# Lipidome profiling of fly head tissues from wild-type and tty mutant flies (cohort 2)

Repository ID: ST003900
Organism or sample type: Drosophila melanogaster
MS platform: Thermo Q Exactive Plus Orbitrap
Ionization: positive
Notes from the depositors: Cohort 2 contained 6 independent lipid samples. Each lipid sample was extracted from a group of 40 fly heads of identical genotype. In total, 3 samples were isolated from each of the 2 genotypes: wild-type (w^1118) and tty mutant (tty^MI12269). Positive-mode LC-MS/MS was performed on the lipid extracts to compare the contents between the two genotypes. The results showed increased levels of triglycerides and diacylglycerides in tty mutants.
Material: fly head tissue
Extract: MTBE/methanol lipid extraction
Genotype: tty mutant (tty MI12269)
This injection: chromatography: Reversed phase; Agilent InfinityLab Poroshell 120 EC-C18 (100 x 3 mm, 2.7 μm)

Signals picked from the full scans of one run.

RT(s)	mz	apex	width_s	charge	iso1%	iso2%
650	980.146	2.0e5	7	-	-	-
650	403.361	1.9e5	10	-	-	-
650	468.025	1.4e5	11	-	-	-
651	492.332	1.3e6	15	-	-	-
651	958.165	4.8e5	9	2	177	-
651	507.303	4.0e5	10	1	17	-
651	736.577	2.1e5	7	1	30	-
651	518.370	2.1e5	13	-	-	-
651	946.671	1.8e5	8	1	65	-
651	368.425	1.5e5	15	1	36	-
651	430.425	1.4e5	4	-	-	-
651	450.334	9.5e5	11	1	24	-
651	566.312	5.3e5	12	-	-	-
651	824.564	5.2e5	11	-	-	-
651	569.465	4.3e5	13	1	36	-
651	518.322	3.5e5	10	1	22	-
651	847.079	3.4e5	13	2	52	-
651	544.337	3.4e5	10	-	-	-
651	968.654	3.2e5	9	2	100	-
651	542.321	2.5e5	11	1	39	-
651	387.303	1.8e5	6	-	-	-
651	556.452	1.8e5	12	-	-	-
651	757.469	1.8e5	7	2	60	-
651	547.356	1.5e5	10	-	-	-
651	938.690	1.4e5	7	-	-	-
651	468.665	1.4e5	10	-	-	-
651	494.324	1.3e5	5	-	-	-
651	450.326	1.3e5	4	-	-	-
652	979.645	5.4e5	10	1	57	-
652	959.670	3.0e5	5	-	-	-
652	479.329	1.7e5	4	-	-	-
652	723.995	1.7e5	13	1	59	-
652	363.229	8.9e5	9	-	-	-
652	517.366	7.0e5	12	-	-	-
652	471.352	6.7e5	13	-	-	-
652	734.986	4.9e5	11	-	-	-
652	745.977	4.0e5	12	2	72	-
652	406.280	3.3e5	17	1	23	-
652	947.173	2.0e5	7	-	-	-
652	604.471	1.6e5	8	-	-	-
652	990.635	1.5e5	4	2	86	-
652	551.338	1.4e5	11	-	-	-
652	379.335	1.4e5	14	-	-	-
653	555.449	6.1e5	13	-	-	-
653	487.317	3.7e5	10	2	43	-
653	825.567	2.0e5	11	2	59	-
653	493.335	1.6e5	13	-	-	-
653	1191.331	1.6e5	5	2	84	-
653	1002.630	1.3e5	13	-	-	-
653	782.561	1.4e5	12	-	-	-
654	724.496	1.5e5	11	-	-	-
655	468.020	1.4e5	10	-	-	-
655	825.066	3.7e5	11	-	-	-
655	594.311	3.6e5	14	-	-	-
655	550.335	3.5e5	12	-	-	-
655	364.232	3.4e5	9	-	-	-
655	572.317	1.5e5	13	1	36	-
655	383.313	1.4e5	10	-	-	-
656	379.203	5.3e5	6	1	27	-
656	803.053	3.9e5	15	-	-	-
656	411.250	1.4e5	13	-	-	-
656	386.305	4.2e5	8	1	30	-
656	756.968	1.9e5	13	-	-	-
657	367.281	1.1e6	15	1	23	-
657	482.420	1.3e5	13	-	-	-
657	802.551	5.0e5	8	-	-	-
657	396.280	2.8e5	13	1	32	-
658	345.299	2.9e5	16	-	-	-
658	424.263	1.7e5	10	1	43	-
659	355.284	4.4e5	13	1	21	-
659	681.503	3.0e5	3	1	35	-
659	899.503	2.6e5	22	-	-	-
659	362.326	2.3e5	14	-	-	-
659	395.276	1.2e6	13	-	-	-
659	780.538	4.1e5	13	2	84	-
659	814.530	2.9e5	9	1	40	-
659	803.554	1.9e5	12	2	50	-
659	786.531	1.4e5	8	-	-	-
660	390.321	2.9e5	13	1	29	-
660	430.888	1.4e5	19	-	-	-
662	379.252	5.2e5	19	-	-	-
662	544.386	4.5e5	10	-	-	-
662	419.170	2.3e5	14	1	22	-
662	413.319	2.3e5	11	-	-	-
662	607.458	5.9e5	12	-	-	-
662	758.525	3.2e5	13	1	46	-
662	363.274	1.9e5	12	-	-	-
662	643.407	1.6e5	11	-	-	-
663	363.237	4.6e5	13	1	23	24
663	637.388	3.4e5	11	1	42	44
663	369.218	1.5e5	14	-	-	-
663	543.382	1.3e6	11	-	-	-
663	621.415	5.4e5	12	-	-	-
663	319.194	5.0e5	12	1	18	26
663	599.434	4.8e5	11	1	45	10
663	533.504	4.2e5	15	1	36	-
663	319.224	3.2e5	18	-	-	-
663	483.200	1.9e5	20	1	28	-
663	649.457	1.5e5	13	-	-	-
664	379.215	1.2e6	13	1	23	-
